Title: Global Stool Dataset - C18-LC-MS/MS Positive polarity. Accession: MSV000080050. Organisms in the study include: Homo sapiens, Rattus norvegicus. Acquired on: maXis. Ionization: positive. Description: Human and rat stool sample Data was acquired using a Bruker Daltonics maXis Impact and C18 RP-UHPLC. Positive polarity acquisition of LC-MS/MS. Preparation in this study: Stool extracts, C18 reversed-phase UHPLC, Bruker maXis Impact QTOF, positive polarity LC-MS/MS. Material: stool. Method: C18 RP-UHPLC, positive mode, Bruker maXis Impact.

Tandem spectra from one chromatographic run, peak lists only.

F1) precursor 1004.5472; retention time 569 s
strong (>30%): 1004.5466
weak (<5%): 384.9763 526.2762 546.3358 567.2527 626.7196 889.4946 890.4879 907.4841 908.4830

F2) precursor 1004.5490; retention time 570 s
strong (>30%): 1004.5477
medium (5-30%): 373.2730 412.2443 495.3357 527.2723 557.3773 593.3633
weak (<5%): 424.2318 775.2730 829.3438

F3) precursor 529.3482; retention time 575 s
strong (>30%): 161.1324 529.3478
medium (5-30%): 105.0673 135.1146 151.0804 201.1613 219.1722 356.1424 412.2035 527.3404

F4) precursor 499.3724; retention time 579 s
strong (>30%): 391.2453 499.3767
medium (5-30%): 223.1692 293.2105 327.1746 337.1941 451.2731 481.3345 496.3723 497.3203

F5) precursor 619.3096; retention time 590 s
strong (>30%): 477.9906 540.0048 619.3095
medium (5-30%): 331.9532 393.9677 413.9770 455.9868 475.9911 499.3578 558.0148

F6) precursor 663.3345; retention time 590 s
strong (>30%): 663.3344
medium (5-30%): 180.1012
weak (<5%): 161.9157 168.1151 277.2136 319.7392 576.6324 580.0215 647.3481 661.4408

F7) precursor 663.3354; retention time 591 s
strong (>30%): 663.3365
medium (5-30%): 147.1173 234.9760 335.1278 339.2770 353.2338 561.3912 661.4116
weak (<5%): 140.0656 543.3743

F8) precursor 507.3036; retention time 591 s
strong (>30%): 201.1661 255.1834 507.3053
medium (5-30%): 111.0792 133.1022 231.1510 247.1642 259.1751 335.1283 429.3157

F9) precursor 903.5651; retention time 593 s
strong (>30%): 903.5651
medium (5-30%): 177.1124 247.2038 359.2990 523.3420
weak (<5%): 131.0681 133.0883 166.0844 191.1037 429.3180

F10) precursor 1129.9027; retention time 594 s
strong (>30%): 359.2975 360.2988
medium (5-30%): 149.1323 323.2736 341.2844 342.2877
weak (<5%): 195.1380 209.1538 249.1849 361.3011

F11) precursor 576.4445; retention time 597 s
strong (>30%): 301.1414
medium (5-30%): 149.0226 302.1436 359.2937 399.2875
weak (<5%): 135.1143 195.1379 205.0855 209.1501 381.2791

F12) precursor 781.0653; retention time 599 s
strong (>30%): 359.2931 360.2978 413.2115 771.4979
medium (5-30%): 177.1604 323.2737 341.2827 357.2814 369.3110 400.2865

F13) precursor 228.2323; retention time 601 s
strong (>30%): 228.2318
medium (5-30%): 90.1129 102.0924 129.0144 131.0840 163.9634 170.9647 181.0959 188.1408 226.1750

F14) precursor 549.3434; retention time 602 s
strong (>30%): 257.1644
medium (5-30%): 180.1013 258.1673
weak (<5%): 229.1689 259.1743 297.1670 547.3534

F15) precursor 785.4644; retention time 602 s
strong (>30%): 785.4658
medium (5-30%): 359.2907
weak (<5%): 235.1161 277.2147 323.2722 341.2779 369.3139 399.2858 399.3217 458.3296

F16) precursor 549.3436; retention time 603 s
strong (>30%): 257.1643
medium (5-30%): 180.1016 258.1668
weak (<5%): 181.1056 229.1700 525.2861 547.3613

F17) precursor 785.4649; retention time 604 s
strong (>30%): 785.4646
medium (5-30%): 495.3424
weak (<5%): 95.8838 147.0812 211.1401 311.2530 401.2758 646.8381 653.3455 727.4529

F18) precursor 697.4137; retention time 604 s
strong (>30%): 697.4131
weak (<5%): 107.0502 176.0995 188.1148 273.2191 331.2002 433.3030 501.2902 639.4105 694.4642

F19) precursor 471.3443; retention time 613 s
strong (>30%): 447.2216 471.3423
medium (5-30%): 98.9818 147.1144 149.0985 155.0118 201.1380 289.2197 429.2091 448.2208

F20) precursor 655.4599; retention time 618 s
strong (>30%): 337.1823 355.1923
medium (5-30%): 299.1137 335.1683 338.1853 339.1827 353.1926 356.1958 357.1948 655.4583

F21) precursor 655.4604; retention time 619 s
strong (>30%): 337.1823 355.1932
medium (5-30%): 335.1707 336.1831 338.1844 339.1861 353.1914 356.1950 373.1996 655.4604

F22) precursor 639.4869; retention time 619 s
strong (>30%): 339.2200 357.2309 375.2393
medium (5-30%): 321.2099 323.2553 340.2224 343.2187 358.2354 376.2459 639.4853

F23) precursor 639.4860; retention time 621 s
strong (>30%): 339.2195 357.2306
medium (5-30%): 305.1494 321.2092 323.2536 337.1805 340.2229 358.2330 375.2412 639.4860

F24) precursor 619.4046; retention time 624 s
strong (>30%): 321.2393 540.0067 558.0203 619.4036
medium (5-30%): 269.9394 323.2535 393.9742 455.9846 475.9916 477.9900

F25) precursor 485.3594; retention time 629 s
strong (>30%): 485.3605
medium (5-30%): 135.1161 147.1166 149.1301 189.1652 219.2075 321.2733 482.3665 483.3011 483.3773

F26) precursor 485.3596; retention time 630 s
strong (>30%): 485.3590
medium (5-30%): 113.0742 121.1016 137.0935 145.0968 159.1180 180.1050 189.1648 396.2596 452.3296

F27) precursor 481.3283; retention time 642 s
strong (>30%): 165.0914 481.3348
medium (5-30%): 79.0268 130.0461 149.0970 166.0963 175.1493 221.1808 233.1934 337.2064

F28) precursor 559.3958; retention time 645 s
strong (>30%): 557.3809 559.3953
medium (5-30%): 135.1209 163.1449 223.1243 252.1057 321.2386 450.2477 498.3350 541.3857

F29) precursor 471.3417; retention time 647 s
strong (>30%): 471.3417
medium (5-30%): 161.1301 178.1654 217.1022 231.1796 255.0746 321.2373 321.2750 395.2422 469.3346

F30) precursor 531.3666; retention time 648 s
strong (>30%): 123.1154 178.0037 275.1996 277.2125 289.1690 291.1917 358.2788 411.1927 515.3734 529.3503

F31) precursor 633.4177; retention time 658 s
strong (>30%): 633.4163
medium (5-30%): 322.2453 327.2335 337.1949 338.2365 339.2132 371.1941 463.2335 616.3280 631.4478

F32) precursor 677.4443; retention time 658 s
strong (>30%): 677.4467
medium (5-30%): 131.0794 140.0674 246.1104 296.2184 332.1301 355.1938 533.2343 577.3822 649.2564

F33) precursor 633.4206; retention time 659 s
strong (>30%): 633.4176
medium (5-30%): 151.0758 319.2263 349.2410 349.2768 474.0078 508.2834 576.4026 616.4117 631.4488

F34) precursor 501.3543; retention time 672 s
strong (>30%): 501.3583
medium (5-30%): 177.0565 213.0914 233.1530 285.1778 310.3035 352.7151 367.2948 498.3615 499.3724

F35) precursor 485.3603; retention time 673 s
strong (>30%): 485.3602
medium (5-30%): 482.3658 483.3422 483.3801
weak (<5%): 143.0522 189.1879 202.0665 361.1495 469.1352 483.3098

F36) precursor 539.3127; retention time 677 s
strong (>30%): 539.3115
medium (5-30%): 145.1032 168.1051 219.0401 249.1856 374.2147 464.2687 482.2997 536.2355 537.2448

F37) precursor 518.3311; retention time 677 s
strong (>30%): 219.0434
medium (5-30%): 130.0503 144.0109 177.0332 178.0167 187.0705 220.0483
weak (<5%): 114.0390 160.0077 221.0426

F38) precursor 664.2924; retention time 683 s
strong (>30%): 664.2910
medium (5-30%): 340.2856 521.2162 547.2427
weak (<5%): 184.9900 229.1624 257.1171 442.3032 661.4666 662.3541

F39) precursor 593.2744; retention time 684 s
strong (>30%): 593.2741
medium (5-30%): 549.2114
weak (<5%): 344.1701 470.2643 477.2758 521.2151 521.2963 547.2369 548.2542 549.2444

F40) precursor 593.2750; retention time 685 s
strong (>30%): 593.2744
medium (5-30%): 180.0976 521.2148 549.2196
weak (<5%): 465.2624 467.2866 470.2695 519.2574 534.2577 548.2410

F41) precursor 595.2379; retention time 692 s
strong (>30%): 548.2405 595.2371
medium (5-30%): 351.2458 470.2634 519.2291 533.2197 547.2287 549.2446 550.2448 593.2749

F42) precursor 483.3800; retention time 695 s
strong (>30%): 483.3817
medium (5-30%): 113.9467 137.1326 320.2660 339.1733 451.4002 481.2593 481.3578
weak (<5%): 233.1637 260.1347

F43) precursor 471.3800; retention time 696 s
strong (>30%): 471.3811
medium (5-30%): 140.0670
weak (<5%): 109.0668 130.0688 137.9420 199.1246 207.9807 208.0868 307.1418 469.3661

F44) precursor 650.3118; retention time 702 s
strong (>30%): 650.3129
medium (5-30%): 635.2996
weak (<5%): 175.1327 188.0903 327.0278 349.2715 351.2549 507.2374 508.2432 591.3071

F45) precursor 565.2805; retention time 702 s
strong (>30%): 565.2812
medium (5-30%): 507.2393 533.2489 535.2313
weak (<5%): 446.1705 493.2849 506.2639 506.3274 508.2474 509.2335

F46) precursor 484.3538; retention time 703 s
strong (>30%): 321.2756 484.3550
medium (5-30%): 271.0672 302.9792 319.8000 322.2779 400.6512 454.1280 481.2576 482.3612

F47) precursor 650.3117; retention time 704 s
strong (>30%): 650.3115
medium (5-30%): 507.2325 617.3159 635.2543 648.4778
weak (<5%): 155.0103 321.2387 507.2666 533.2531 633.4058

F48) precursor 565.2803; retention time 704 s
strong (>30%): 565.2796
medium (5-30%): 435.2501 507.2383 508.2498 533.2518 535.2386 562.4059 563.2228 563.4589
weak (<5%): 479.2374

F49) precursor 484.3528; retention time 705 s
strong (>30%): 129.0710 162.0229 187.0776 256.0918 264.9917 321.2752 399.3204 481.2284 482.2938 482.3600

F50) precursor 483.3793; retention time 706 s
strong (>30%): 483.3823
medium (5-30%): 155.0091 203.1742 321.2762 321.3211 327.2364 354.1836 359.9868 399.3232 481.3647

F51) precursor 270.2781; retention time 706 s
strong (>30%): 270.2785
medium (5-30%): 107.0882 111.0804 121.1043 133.1021 135.0761 154.0812 157.0064 201.1624 227.1268

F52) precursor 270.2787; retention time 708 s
strong (>30%): 270.2778
medium (5-30%): 97.0626 107.0843 111.0838 135.0808 135.1109 143.9880 148.1052 163.1101 201.1626

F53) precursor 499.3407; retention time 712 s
strong (>30%): 499.3385
medium (5-30%): 150.1258 161.1556 170.1031 203.1814 219.1351 456.2318 482.3234 485.2789 497.3623

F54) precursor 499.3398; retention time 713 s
strong (>30%): 499.3356
medium (5-30%): 161.1302 166.0931 239.1104 243.0611 245.2256 259.2090 338.7158 339.2281 343.2046

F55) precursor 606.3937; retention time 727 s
strong (>30%): 606.3953
medium (5-30%): 98.0229 117.0934 140.0663 144.0753 169.1010 180.0968 188.1092 229.1531 603.4450

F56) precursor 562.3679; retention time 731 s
strong (>30%): 559.4169 562.3687
medium (5-30%): 124.0819 147.1269 151.0758 291.9439 333.1825 337.2396 360.2958 560.4084

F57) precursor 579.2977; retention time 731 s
strong (>30%): 579.2944
medium (5-30%): 533.2623 535.2360
weak (<5%): 177.1122 301.1439 479.2108 507.2396 534.2638 536.2646 576.3223

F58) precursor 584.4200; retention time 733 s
strong (>30%): 119.0852 145.1001 173.1313 175.1464 183.1139 197.1302 209.1307 211.1474 581.3002 582.3019

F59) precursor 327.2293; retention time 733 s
strong (>30%): 327.2275
medium (5-30%): 84.9454 93.0734 125.1004 142.9570 169.0521 218.8928 224.0398 262.8990 325.2160

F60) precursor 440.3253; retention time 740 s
strong (>30%): 440.3259
medium (5-30%): 158.0325 305.2797
weak (<5%): 161.1302 187.1510 199.0730 304.2849 315.1645 333.1909 339.1914
